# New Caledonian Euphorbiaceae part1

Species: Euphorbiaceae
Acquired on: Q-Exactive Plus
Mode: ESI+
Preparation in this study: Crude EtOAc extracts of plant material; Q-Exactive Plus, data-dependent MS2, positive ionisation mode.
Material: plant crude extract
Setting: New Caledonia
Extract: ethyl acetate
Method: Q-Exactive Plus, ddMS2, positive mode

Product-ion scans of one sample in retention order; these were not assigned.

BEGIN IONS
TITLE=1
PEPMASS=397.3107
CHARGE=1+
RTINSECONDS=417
95.0857 100
135.1166 86
133.1009 84
121.1011 81
147.1165 81
119.0855 69
81.0702 65
109.1013 64
201.1633 63
189.1635 62
107.0856 62
159.1165 61
397.3095 61
123.1168 52
145.1008 45
149.1321 45
161.1322 44
203.1792 44
END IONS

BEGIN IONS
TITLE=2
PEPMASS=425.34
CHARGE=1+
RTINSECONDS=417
203.1427 100
230.1660 36
95.0857 26
121.1011 23
231.1733 21
109.1012 20
425.3394 17
107.0856 16
81.0702 15
135.1167 15
133.1010 14
147.1164 13
177.1636 13
119.0855 12
203.1786 12
161.1322 11
189.1271 10
149.1323 10
END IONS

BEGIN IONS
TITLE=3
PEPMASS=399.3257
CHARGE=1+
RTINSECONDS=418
95.0858 100
135.1167 70
109.1013 67
121.1012 63
81.0703 55
149.1322 54
217.1947 48
107.0857 47
147.1166 44
133.1010 38
123.1168 36
191.1790 35
161.1321 32
119.0856 32
93.0702 23
261.1849 22
257.2258 20
137.1322 19
END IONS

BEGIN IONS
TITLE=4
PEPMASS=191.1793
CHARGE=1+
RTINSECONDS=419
121.1013 100
191.1793 99
135.1168 95
95.0859 84
107.0858 55
109.1014 54
69.0705 31
93.0703 25
97.1015 20
83.0860 20
149.1324 19
81.0704 17
55.0549 11
123.1169 11
79.0548 5
57.0706 5
122.1046 5
67.0547 5
END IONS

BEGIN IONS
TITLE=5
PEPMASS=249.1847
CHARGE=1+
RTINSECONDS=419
189.1636 100
119.0856 40
133.1011 21
95.0858 20
121.1013 17
147.1166 15
135.1167 15
107.0858 14
249.1848 13
190.1672 9
109.1014 9
93.0703 8
69.0705 7
203.1793 7
193.1221 7
231.1739 6
105.0701 6
179.1065 6
END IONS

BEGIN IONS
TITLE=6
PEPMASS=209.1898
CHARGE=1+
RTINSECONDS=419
95.0859 100
111.1170 72
191.1793 65
69.0705 53
121.1012 48
135.1168 40
109.1014 36
81.0703 28
107.0857 22
123.1169 15
97.1015 14
83.0860 12
99.0806 11
149.1325 10
117.9597 9
93.0703 8
192.1826 8
55.0549 7
END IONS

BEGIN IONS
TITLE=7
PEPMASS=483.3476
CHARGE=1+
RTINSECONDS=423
187.1483 100
173.1326 47
191.1796 36
89.0602 28
247.1696 26
95.0860 25
233.1536 24
121.1015 22
109.1015 19
135.1170 19
161.1325 16
107.0860 16
203.1795 15
147.1169 14
215.1795 13
149.1328 13
163.1485 13
119.0858 13
END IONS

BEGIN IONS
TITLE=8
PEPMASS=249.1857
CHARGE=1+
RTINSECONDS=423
189.1644 100
119.0861 40
133.1017 24
95.0863 21
203.1804 18
121.1018 18
147.1173 18
107.0861 16
135.1173 14
249.1859 13
109.1019 11
193.1232 9
69.0707 9
231.1754 8
190.1678 8
93.0707 8
179.1071 8
105.0707 7
END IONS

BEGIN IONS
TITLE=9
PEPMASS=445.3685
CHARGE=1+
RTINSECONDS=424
135.1171 100
121.1015 93
95.0861 93
107.0860 77
177.1640 73
175.1485 70
109.1016 69
203.1797 68
147.1171 66
161.1327 64
133.1014 60
119.0859 57
81.0705 46
149.1328 42
123.1171 41
189.1641 38
163.1483 25
191.1797 24
END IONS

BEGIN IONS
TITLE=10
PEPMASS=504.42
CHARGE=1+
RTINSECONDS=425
109.1019 100
135.1174 96
95.0863 91
121.1019 80
107.0863 67
147.1175 63
191.1805 53
133.1018 51
149.1332 51
203.1803 51
81.0708 48
119.0862 47
161.1332 46
123.1175 44
189.1646 39
163.1489 27
93.0707 26
159.1175 25
END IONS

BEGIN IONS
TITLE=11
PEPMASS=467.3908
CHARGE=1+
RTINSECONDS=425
191.1803 100
95.0864 51
109.1019 42
121.1019 39
135.1175 37
147.1174 30
107.0863 27
119.0863 25
133.1018 25
189.1646 24
159.1175 23
149.1332 22
81.0708 21
161.1331 19
203.1803 18
201.1644 18
123.1175 17
217.1961 17
END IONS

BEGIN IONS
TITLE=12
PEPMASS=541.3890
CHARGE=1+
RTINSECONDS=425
541.3872 100
481.3674 79
482.3712 13
317.2103 2
95.0864 2
480.3529 2
END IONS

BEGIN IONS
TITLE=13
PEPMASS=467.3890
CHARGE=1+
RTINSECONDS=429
191.1795 100
95.0860 54
109.1015 50
135.1169 39
121.1014 38
119.0858 30
107.0859 28
147.1169 28
133.1013 26
189.1639 24
81.0704 24
159.1170 23
161.1326 23
149.1326 22
123.1171 20
201.1639 18
203.1794 18
187.1482 17
END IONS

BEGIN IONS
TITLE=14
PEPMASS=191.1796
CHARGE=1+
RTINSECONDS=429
191.1796 100
121.1015 63
95.0860 58
135.1170 56
107.0859 34
109.1015 32
69.0705 21
93.0704 17
149.1326 14
83.0861 13
97.1017 10
81.0705 10
55.0550 6
123.1169 6
64.0517 5
79.0548 4
163.1483 3
122.1045 3
END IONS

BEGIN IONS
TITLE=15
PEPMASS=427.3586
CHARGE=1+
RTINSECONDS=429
95.0860 100
109.1015 87
135.1170 85
121.1014 70
149.1326 52
81.0705 50
107.0859 50
123.1171 45
191.1796 43
147.1168 42
133.1012 36
69.0705 35
119.0857 32
161.1328 31
93.0704 29
203.1796 28
175.1486 27
137.1327 24
END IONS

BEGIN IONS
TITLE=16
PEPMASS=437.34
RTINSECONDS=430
95.0862 100
109.1018 85
121.1016 66
419.3348 59
189.1641 50
231.1749 50
81.0706 48
107.0860 48
187.1484 47
159.1173 47
205.1585 42
341.2483 42
119.0860 41
173.1327 41
133.1016 40
135.0811 40
135.1171 38
123.1172 38
END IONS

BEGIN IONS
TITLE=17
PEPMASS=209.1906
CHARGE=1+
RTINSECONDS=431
95.0864 100
111.1176 66
191.1803 63
121.1019 54
135.1175 49
117.9602 48
69.0708 47
109.1019 35
81.0708 30
107.0864 26
97.1022 17
123.1175 16
63.9450 14
83.0864 12
99.0813 11
149.1333 10
93.0707 10
192.1834 8
END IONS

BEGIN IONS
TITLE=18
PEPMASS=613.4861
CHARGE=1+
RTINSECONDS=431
125.0968 100
191.1803 85
97.1020 77
95.0864 61
109.1020 60
107.0863 51
135.1175 42
121.1020 35
81.0707 34
189.1645 32
147.1176 31
83.0864 31
203.1805 30
149.1331 29
161.1331 27
123.1175 27
133.1018 26
119.0862 25
END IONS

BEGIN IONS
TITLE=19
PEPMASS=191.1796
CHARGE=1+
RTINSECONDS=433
191.1797 100
121.1015 75
135.1171 65
95.0861 64
107.0860 40
109.1016 34
69.0706 23
93.0705 19
83.0862 16
149.1329 13
81.0706 10
97.1017 9
123.1173 8
55.0550 6
64.0617 5
64.0579 5
57.0706 4
67.0549 4
END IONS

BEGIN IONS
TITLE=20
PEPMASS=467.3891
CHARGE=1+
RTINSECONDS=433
191.1797 100
95.0861 62
109.1016 62
135.1171 48
121.1015 44
107.0860 40
119.0859 35
147.1170 33
189.1640 32
133.1014 30
81.0705 28
161.1327 28
159.1171 28
123.1172 24
149.1326 23
203.1799 21
187.1484 20
201.1643 20
END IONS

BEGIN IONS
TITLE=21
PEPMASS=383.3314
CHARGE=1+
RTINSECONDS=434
95.0858 100
109.1013 62
81.0703 60
149.1323 57
137.1323 48
121.1012 46
161.1322 44
107.0857 38
135.1167 37
133.1011 37
119.0855 35
147.1166 35
123.1169 33
159.1165 32
85.0652 27
93.0702 24
69.0704 22
105.0701 22
END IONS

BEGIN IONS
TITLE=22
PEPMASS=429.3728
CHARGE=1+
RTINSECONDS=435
95.0860 100
109.1016 64
149.1326 59
163.1483 53
121.1014 49
175.1483 48
107.0859 47
81.0705 45
161.1325 31
135.1170 30
123.1171 28
177.1641 26
133.1013 24
119.0858 24
69.0705 24
189.1641 23
147.1169 23
93.0705 21
END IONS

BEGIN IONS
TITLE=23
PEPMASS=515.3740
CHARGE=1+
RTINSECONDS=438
189.1638 100
469.3680 90
201.1637 72
203.1796 54
95.0859 51
205.1588 43
119.0857 42
135.1169 42
187.1484 40
133.1013 40
109.1015 39
147.1168 37
121.1014 36
107.0859 31
373.2744 30
149.1325 27
161.1325 26
175.1482 25
END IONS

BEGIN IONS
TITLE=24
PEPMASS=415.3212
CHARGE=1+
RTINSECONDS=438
95.0860 100
135.1169 81
147.1168 70
189.1640 66
133.1013 56
109.1015 56
121.1013 53
201.1639 52
119.0858 52
81.0704 50
177.1275 50
149.1324 45
107.0859 45
187.1481 39
159.1167 36
195.1381 35
145.1015 30
173.1326 29
END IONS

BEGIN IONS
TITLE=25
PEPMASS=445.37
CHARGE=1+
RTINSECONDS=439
95.0860 100
191.1796 94
201.1638 64
135.1169 54
109.1015 46
123.1171 43
121.1014 43
81.0705 39
219.1746 38
159.1169 35
119.0858 34
209.1903 34
107.0859 34
189.1640 31
175.1480 30
133.1015 26
97.0653 25
145.1012 24
END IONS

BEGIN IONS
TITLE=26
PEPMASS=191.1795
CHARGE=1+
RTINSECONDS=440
121.1015 100
191.1796 94
135.1170 91
95.0860 84
107.0859 74
109.1015 65
69.0705 35
93.0703 33
83.0861 32
149.1325 21
81.0704 18
97.1016 15
55.0550 13
123.1171 11
63.9872 8
79.0548 7
136.1200 5
57.0706 5
END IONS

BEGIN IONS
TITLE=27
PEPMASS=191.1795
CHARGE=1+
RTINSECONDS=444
191.1795 100
121.1014 96
95.0860 83
135.1170 82
107.0859 70
109.1015 53
69.0705 36
83.0861 32
93.0703 27
149.1326 20
63.9834 19
81.0704 15
55.0549 14
97.1015 13
123.1167 9
136.1206 7
79.0548 5
122.1045 5
END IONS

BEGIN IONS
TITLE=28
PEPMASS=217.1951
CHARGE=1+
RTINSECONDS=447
217.1951 100
109.1014 72
161.1324 63
95.0859 53
107.0858 49
147.1168 47
121.1013 37
119.0857 34
133.1012 33
105.0702 26
81.0704 25
69.0705 24
123.1169 23
135.1168 23
175.1481 18
93.0702 12
67.0549 10
83.0860 7
END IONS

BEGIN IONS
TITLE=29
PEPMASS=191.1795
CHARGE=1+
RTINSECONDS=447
191.1795 100
121.1013 84
135.1168 77
95.0859 72
109.1014 50
107.0858 47
69.0705 30
93.0703 23
149.1325 20
83.0860 18
81.0704 17
97.1016 12
55.0549 10
123.1170 8
79.0548 5
122.1046 5
136.1203 5
96.0892 5
END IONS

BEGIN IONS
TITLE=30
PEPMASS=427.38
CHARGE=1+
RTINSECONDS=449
109.1013 100
95.0858 73
81.0703 42
107.0857 42
135.1167 41
110.1047 39
121.1012 38
133.1011 27
147.1166 27
149.1324 26
119.0856 26
123.1168 25
96.0891 23
161.1324 23
69.0704 21
136.1201 21
93.0702 20
189.1637 19
END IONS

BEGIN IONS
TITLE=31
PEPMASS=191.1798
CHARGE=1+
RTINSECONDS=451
191.1801 100
121.1017 86
135.1173 75
95.0862 74
107.0862 49
109.1018 48
69.0707 29
93.0706 26
83.0863 20
149.1330 19
81.0706 14
97.1019 11
63.8984 10
55.0551 8
123.1172 8
67.0549 5
57.0708 5
79.0549 5
END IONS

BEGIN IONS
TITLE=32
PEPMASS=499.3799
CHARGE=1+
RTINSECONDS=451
123.1174 100
95.0862 45
109.1019 36
175.1486 28
135.1174 28
191.1801 27
121.1017 27
81.0707 25
499.3835 25
119.0861 24
149.1329 21
189.1644 20
107.0862 19
187.1488 19
133.1017 18
233.1905 14
147.1173 14
215.1799 13
END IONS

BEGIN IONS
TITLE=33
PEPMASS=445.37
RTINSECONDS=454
427.3581 100
95.0861 47
109.1017 42
203.1797 42
135.1170 32
107.0861 27
121.1015 26
133.1014 24
147.1171 23
161.1329 23
149.1328 23
81.0705 22
119.0860 22
191.1799 19
428.3624 18
123.1173 16
93.0704 15
69.0706 14
END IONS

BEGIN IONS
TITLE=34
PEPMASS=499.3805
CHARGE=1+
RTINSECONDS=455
189.1640 100
135.1171 48
119.0859 44
95.0860 33
109.1016 28
133.1014 27
147.1170 24
99.0809 23
123.1171 23
121.1015 19
81.0705 19
107.0861 18
159.1174 18
217.1594 17
175.1484 16
161.1328 13
187.1482 13
149.1326 13
END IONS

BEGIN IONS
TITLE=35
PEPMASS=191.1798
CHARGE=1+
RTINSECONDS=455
191.1797 100
121.1015 79
135.1171 73
95.0861 70
107.0860 47
109.1016 45
69.0706 29
93.0704 26
83.0862 19
149.1325 18
81.0705 14
97.1017 13
123.1171 8
55.0550 8
64.0302 8
122.1050 6
57.0707 5
136.1197 5
END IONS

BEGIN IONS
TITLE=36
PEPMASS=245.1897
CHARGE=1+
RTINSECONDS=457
121.1011 100
245.1894 98
227.1790 56
95.0858 53
161.1322 48
107.0857 47
109.1013 47
93.0701 45
159.1165 39
133.1011 37
173.1323 34
119.0856 34
203.1795 33
147.1165 31
81.0703 26
171.1165 24
123.1168 23
217.1948 21
END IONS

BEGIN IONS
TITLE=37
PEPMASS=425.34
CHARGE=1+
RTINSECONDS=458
109.1011 100
95.0856 79
121.1009 52
135.1164 47
107.0854 45
191.1788 40
147.1163 38
81.0702 36
133.1007 35
149.1320 34
119.0853 34
161.1322 33
123.1166 31
137.0957 30
69.0703 28
203.1788 28
189.1635 24
159.1167 20
END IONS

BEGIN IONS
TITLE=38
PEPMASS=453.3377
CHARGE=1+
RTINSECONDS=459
453.3377 100
407.3325 55
95.0862 28
109.1018 19
121.1015 19
435.3273 19
173.1327 18
63.9288 16
135.1172 15
201.1277 15
175.1483 14
107.0861 13
408.3361 12
189.1642 11
81.0706 10
389.3236 10
161.1327 10
119.0860 10
END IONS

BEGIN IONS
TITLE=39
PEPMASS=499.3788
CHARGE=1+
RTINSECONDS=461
189.1640 100
147.1170 33
121.1015 28
119.0858 25
135.1170 24
109.1016 24
95.0861 23
133.1014 22
159.1171 19
107.0859 17
81.0705 15
199.1485 15
149.1327 15
161.1325 15
203.1797 15
145.1013 15
217.1591 13
105.0703 13
END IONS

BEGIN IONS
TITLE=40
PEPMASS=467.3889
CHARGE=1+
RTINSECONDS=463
109.1015 100
95.0859 92
123.1170 76
69.0705 68
135.1169 63
121.1014 61
119.0857 57
81.0704 49
107.0859 45
133.1013 43
159.1170 42
189.1637 40
191.1795 40
147.1169 39
149.1326 35
187.1483 35
255.2109 34
201.1636 33
END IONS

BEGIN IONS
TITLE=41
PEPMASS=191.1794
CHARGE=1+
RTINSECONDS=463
191.1795 100
121.1014 80
95.0859 72
135.1169 70
107.0859 52
109.1014 45
69.0705 31
93.0703 21
83.0860 18
149.1324 18
81.0704 14
97.1016 11
55.0549 8
123.1168 7
136.1206 5
122.1046 4
79.0547 4
163.1481 4
END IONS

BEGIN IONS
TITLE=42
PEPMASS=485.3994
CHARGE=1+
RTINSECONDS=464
69.0705 100
109.1015 63
95.0859 56
229.1950 50
135.1167 47
161.1325 33
121.1013 29
255.2109 29
81.0703 29
111.1171 28
107.0858 26
147.1169 26
269.2263 25
123.1170 25
159.1169 25
187.1478 24
149.1324 23
83.0860 23
END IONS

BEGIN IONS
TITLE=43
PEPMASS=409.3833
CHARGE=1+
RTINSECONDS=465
95.0859 100
109.1014 90
123.1170 52
81.0704 52
121.1013 52
135.1169 48
149.1325 48
107.0858 42
163.1481 39
203.1794 37
69.0705 37
137.1325 34
147.1167 30
191.1796 30
161.1325 29
119.0858 28
189.1638 28
133.1012 26
END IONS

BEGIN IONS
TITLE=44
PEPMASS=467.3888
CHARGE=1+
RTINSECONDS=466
109.1014 100
95.0859 87
123.1169 69
69.0705 66
121.1014 58
135.1168 56
81.0704 55
107.0858 50
119.0856 49
159.1167 41
191.1796 40
147.1168 38
189.1637 37
187.1483 33
133.1013 33
149.1324 32
83.0860 32
161.1327 29
END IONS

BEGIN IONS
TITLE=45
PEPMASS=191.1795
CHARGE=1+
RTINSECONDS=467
191.1798 100
121.1015 66
95.0861 61
135.1171 51
107.0860 34
109.1017 31
69.0706 23
93.0704 18
149.1328 14
83.0862 13
81.0705 10
97.1017 10
64.0148 8
123.1170 6
55.0551 6
122.1049 3
67.0548 3
57.0705 3
END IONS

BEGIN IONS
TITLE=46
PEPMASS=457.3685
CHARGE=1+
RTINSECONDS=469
219.1748 100
457.3688 63
123.0808 51
95.0861 49
189.1642 48
439.3578 45
109.1016 36
201.1643 35
135.1171 34
147.1171 33
121.1015 32
207.1745 31
107.0861 29
119.0861 25
133.1016 24
217.1593 24
81.0704 21
123.1172 21
END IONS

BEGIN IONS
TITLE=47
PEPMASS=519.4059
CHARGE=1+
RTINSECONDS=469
143.1069 100
125.0965 70
189.1641 46
107.0860 44
109.1017 33
147.1176 29
135.1171 25
64.0259 25
95.0862 24
127.1122 23
71.0498 23
191.1800 20
97.1017 20
215.1799 20
159.1172 17
121.1013 17
201.1641 17
187.1479 16
END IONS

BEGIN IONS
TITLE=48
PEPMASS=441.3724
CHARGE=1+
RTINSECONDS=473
207.1743 100
219.1742 83
189.1637 82
123.0806 41
135.1168 25
201.1639 23
147.1167 22
95.0859 21
133.1012 15
119.0858 14
163.1479 12
107.0858 11
109.1013 10
63.9863 9
149.1324 9
121.1015 9
173.1324 9
441.3733 9
END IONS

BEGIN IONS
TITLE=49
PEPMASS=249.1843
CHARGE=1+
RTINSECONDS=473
189.1632 100
119.0854 37
95.0857 22
133.1009 20
121.1010 16
147.1164 15
135.1165 14
107.0856 13
249.1839 12
190.1664 10
109.1012 8
69.0703 8
105.0699 8
93.0701 7
179.1063 7
193.1218 7
203.1792 5
231.1737 5
END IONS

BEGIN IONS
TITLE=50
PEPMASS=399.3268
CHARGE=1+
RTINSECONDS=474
399.3266 100
193.1225 61
181.1225 60
95.0860 36
179.1067 34
109.1016 33
85.0654 30
137.1326 25
81.0705 23
175.1120 21
123.1171 20
147.1170 19
135.1170 18
71.0499 17
151.1120 17
163.1120 15
191.1794 15
107.0860 14
END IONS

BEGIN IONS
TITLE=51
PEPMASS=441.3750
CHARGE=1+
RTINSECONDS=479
125.0968 100
83.0500 15
107.0863 15
95.0864 14
135.1175 11
109.1020 10
121.1019 10
219.1753 9
189.1645 8
149.1333 7
123.1176 7
81.0708 6
191.1810 6
119.0862 6
441.3744 6
126.1003 5
207.1756 5
161.1333 5
END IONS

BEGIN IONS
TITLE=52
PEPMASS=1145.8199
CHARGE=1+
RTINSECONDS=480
524.3813 100
523.3782 93
584.4028 26
525.3842 24
583.3992 21
585.4057 7
463.3565 7
464.3599 7
END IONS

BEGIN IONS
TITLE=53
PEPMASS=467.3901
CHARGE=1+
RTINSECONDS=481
69.0707 100
109.1019 88
95.0863 78
121.1018 57
135.1173 51
81.0707 48
123.1174 45
133.1017 42
255.2115 39
159.1173 39
107.0863 37
187.1489 36
119.0862 34
147.1174 33
83.0863 30
173.1332 29
269.2274 28
185.1332 27
END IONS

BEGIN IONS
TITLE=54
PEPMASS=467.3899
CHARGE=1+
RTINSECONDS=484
95.0861 100
109.1018 92
69.0707 91
121.1017 67
135.1172 63
107.0862 59
191.1800 58
81.0706 56
123.1173 55
133.1016 46
147.1173 43
119.0861 43
159.1172 39
173.1326 37
187.1487 35
161.1331 34
149.1328 33
189.1647 32
END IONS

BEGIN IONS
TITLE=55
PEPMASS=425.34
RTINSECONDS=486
109.1014 100
95.0859 96
135.1169 75
69.0705 55
121.1013 55
123.1169 53
107.0858 50
81.0703 49
149.1325 44
147.1169 43
161.1324 33
133.1012 32
191.1797 30
83.0861 29
119.0857 28
189.1638 25
175.1479 24
159.1168 23
END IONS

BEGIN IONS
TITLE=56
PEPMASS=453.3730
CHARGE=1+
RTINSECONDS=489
109.1014 100
95.0860 42
135.1169 29
107.0859 26
81.0704 25
121.1014 25
147.1167 22
189.1637 21
215.1792 18
119.0856 18
133.1013 18
161.1327 18
203.1790 16
67.0548 15
64.0318 15
123.1168 14
69.0705 14
175.1480 13
END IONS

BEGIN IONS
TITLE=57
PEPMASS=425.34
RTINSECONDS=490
109.1013 100
95.0858 99
135.1167 59
121.1012 56
81.0703 51
107.0857 50
191.1793 49
149.1323 48
123.1168 44
133.1011 41
147.1166 40
161.1323 35
69.0704 31
119.0855 28
137.1323 27
163.1477 25
189.1635 24
217.1949 23
END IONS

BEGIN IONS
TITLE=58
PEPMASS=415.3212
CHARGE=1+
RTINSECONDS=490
95.0858 100
123.1168 97
161.1322 82
109.1014 63
119.0855 55
397.3100 51
121.1011 51
81.0703 47
107.0857 43
175.1478 40
85.0652 39
159.1166 34
173.1323 34
133.1010 34
135.0803 33
217.1584 33
111.0806 32
147.1167 32
END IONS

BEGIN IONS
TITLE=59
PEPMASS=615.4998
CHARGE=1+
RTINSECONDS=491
95.0859 100
81.0704 93
83.0860 88
69.0705 77
109.1014 73
89.0602 68
121.1014 66
177.0548 64
67.0549 59
135.1168 59
107.0859 56
93.0703 51
119.0857 47
97.1014 46
57.0707 45
133.1012 37
55.0549 36
145.1010 35
END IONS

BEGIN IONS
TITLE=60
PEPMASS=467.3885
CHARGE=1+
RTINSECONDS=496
109.1013 100
95.0859 38
81.0703 27
135.1167 24
69.0704 24
121.1013 22
147.1167 19
123.1169 19
67.0548 19
107.0857 19
191.1791 17
189.1637 16
119.0856 15
133.1010 15
161.1325 14
159.1166 14
149.1324 13
203.1793 13
END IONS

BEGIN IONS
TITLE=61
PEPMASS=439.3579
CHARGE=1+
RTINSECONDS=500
439.3572 100
219.1743 52
421.3468 37
95.0859 37
123.0805 19
109.1015 18
123.1170 16
121.1015 15
201.1638 13
149.1326 12
135.1167 11
147.1169 11
301.2173 11
191.1794 10
133.1014 9
81.0704 9
189.1633 8
107.0857 8
END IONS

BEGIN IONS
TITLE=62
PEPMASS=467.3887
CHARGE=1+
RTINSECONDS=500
109.1014 100
95.0859 37
107.0857 24
81.0704 23
121.1013 23
69.0704 21
135.1169 20
189.1636 19
67.0549 19
123.1169 17
133.1012 16
191.1793 15
147.1167 15
161.1322 15
203.1794 14
119.0857 14
215.1790 13
149.1325 12
END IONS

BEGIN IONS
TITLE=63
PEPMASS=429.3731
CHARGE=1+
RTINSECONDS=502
429.3717 100
203.1794 99
95.0859 82
191.1794 69
109.1014 56
135.1169 53
121.1013 43
125.0962 38
147.1167 38
123.1169 34
165.0909 32
107.0858 31
81.0704 30
133.1012 30
119.0856 29
221.1898 26
161.1325 24
311.2940 21
END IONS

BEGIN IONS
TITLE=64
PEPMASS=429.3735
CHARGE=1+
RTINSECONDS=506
165.0910 100
429.3711 98
95.0859 84
203.1793 82
311.2942 63
109.1015 55
191.1795 53
135.1169 43
121.1013 42
147.1167 40
107.0858 38
81.0704 38
123.1169 35
125.0963 33
119.0857 30
133.1012 26
83.0860 26
57.0706 26
END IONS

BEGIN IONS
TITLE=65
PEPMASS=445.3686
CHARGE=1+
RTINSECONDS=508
207.1745 100
95.0859 77
203.1796 66
109.1016 64
135.1171 48
147.1168 46
121.1013 43
81.0704 42
107.0859 41
111.0807 38
133.1013 37
189.1636 35
119.0856 34
83.0859 34
129.0913 33
123.1172 31
155.1065 30
149.1327 30
END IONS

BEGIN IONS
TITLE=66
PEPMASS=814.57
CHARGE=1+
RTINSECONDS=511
535.2700 100
536.2736 49
534.2627 25
507.2772 9
461.2332 8
462.2379 5
537.2762 5
447.2172 5
508.2781 4
435.2549 3
448.2191 2
END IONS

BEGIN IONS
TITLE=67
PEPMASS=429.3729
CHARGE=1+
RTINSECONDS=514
165.0910 100
83.0860 86
69.0705 39
97.0652 35
57.0706 29
55.0550 28
81.0704 28
84.0893 28
71.0861 27
311.2944 25
95.0859 25
177.1275 21
97.1016 19
109.1013 19
149.0960 18
163.1115 16
191.1066 14
411.3622 14
END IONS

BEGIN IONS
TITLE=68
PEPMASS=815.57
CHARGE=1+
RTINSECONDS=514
536.2733 100
535.2689 70
537.2767 26
534.2631 12
508.2793 9
462.2373 8
448.2185 5
461.2347 5
507.2841 4
463.2395 3
447.2160 3
509.2856 2
436.2577 2
END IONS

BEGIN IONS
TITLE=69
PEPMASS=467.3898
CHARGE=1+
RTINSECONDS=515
109.1017 100
95.0861 88
81.0706 64
107.0861 47
121.1016 44
203.1797 37
123.1171 36
191.1799 35
135.1173 32
89.0603 29
161.1326 27
147.1172 27
133.1015 26
119.0857 24
67.0550 24
69.0707 24
149.1328 23
137.1328 21
END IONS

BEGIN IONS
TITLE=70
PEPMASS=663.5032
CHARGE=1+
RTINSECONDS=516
203.1070 100
221.1176 48
165.0551 14
135.1170 7
204.1104 6
177.1278 4
159.1176 4
121.0649 4
175.1117 3
222.1214 3
109.1016 2
END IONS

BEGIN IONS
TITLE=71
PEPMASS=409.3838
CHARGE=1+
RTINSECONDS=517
95.0859 100
109.1015 95
149.1324 60
121.1013 58
81.0704 52
123.1170 50
135.1167 48
107.0859 45
191.1793 42
163.1481 38
69.0705 28
161.1326 27
147.1171 24
217.1943 24
137.1324 22
93.0702 21
189.1630 21
83.0859 21
END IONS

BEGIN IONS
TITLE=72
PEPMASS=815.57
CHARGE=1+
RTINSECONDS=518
536.2731 100
535.2686 72
537.2764 29
534.2622 12
508.2804 9
462.2367 9
461.2328 5
507.2826 5
448.2204 4
463.2389 4
64.0128 3
435.2518 3
447.2168 3
89.0601 3
436.2572 2
509.2832 2
END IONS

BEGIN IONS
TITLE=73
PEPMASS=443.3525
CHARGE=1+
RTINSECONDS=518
203.1794 100
223.1692 87
147.1168 56
205.1586 55
95.0859 52
109.1015 50
161.1325 43
133.1012 42
135.1168 36
119.0857 35
121.1014 35
107.0858 33
203.1432 29
163.1482 29
123.1170 26
177.1637 25
81.0704 24
187.1481 22
END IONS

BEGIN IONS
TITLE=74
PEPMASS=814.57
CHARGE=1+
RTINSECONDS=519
535.2700 100
536.2735 48
534.2626 24
461.2339 9
507.2785 8
462.2368 6
447.2178 5
537.2767 4
508.2784 4
63.9762 3
435.2523 2
448.2195 2
END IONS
